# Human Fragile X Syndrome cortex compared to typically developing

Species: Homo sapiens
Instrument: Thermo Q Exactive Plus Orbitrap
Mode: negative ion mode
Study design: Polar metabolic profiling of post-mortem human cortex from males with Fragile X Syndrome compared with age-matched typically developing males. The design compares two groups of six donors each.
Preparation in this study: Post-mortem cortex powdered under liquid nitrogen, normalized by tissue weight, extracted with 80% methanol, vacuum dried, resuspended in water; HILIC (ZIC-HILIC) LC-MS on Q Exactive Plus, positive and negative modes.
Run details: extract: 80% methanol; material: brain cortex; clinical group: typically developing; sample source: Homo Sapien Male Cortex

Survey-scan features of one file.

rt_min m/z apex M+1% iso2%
8.43 283.192 3.7e4 - -
8.43 630.121 4.8e4 18 -
8.45 113.034 2.8e5 - -
8.45 145.050 2.7e5 - -
8.45 204.051 2.5e5 - -
8.45 125.034 2.1e5 - -
8.45 156.066 2.0e5 - -
8.45 396.006 1.5e5 19 30
8.45 249.055 1.2e5 - -
8.45 106.980 1.1e5 - -
8.45 174.948 9.8e4 - -
8.45 395.100 9.8e4 - -
8.45 80.964 9.5e4 - -
8.45 108.019 7.8e4 - -
8.45 286.978 7.1e4 - -
8.45 313.071 7.0e4 - -
8.45 169.097 7.0e4 - -
8.45 72.992 4.3e4 - -
8.45 227.992 4.2e4 - -
8.45 321.130 4.0e4 - -
8.45 292.046 3.9e4 - -
8.45 543.017 3.6e4 - -
8.46 470.061 2.2e5 - -
8.46 363.074 9.9e4 - -
8.46 684.134 4.3e4 16 -
8.48 253.002 2.1e5 - -
8.48 175.014 1.9e5 - -
8.48 234.991 1.7e5 - -
8.48 126.030 8.9e4 - -
8.48 178.031 7.8e4 - -
8.48 349.058 5.9e4 - -
8.48 272.008 5.7e4 - -
8.48 206.162 4.1e4 - -
8.48 355.980 3.8e4 - -
8.48 423.095 1.1e5 22 -
8.48 356.976 9.9e4 - -
8.50 113.023 2.3e5 - -
8.50 364.090 2.0e5 - -
8.50 125.003 1.6e5 - -
8.50 375.038 1.2e5 14 -
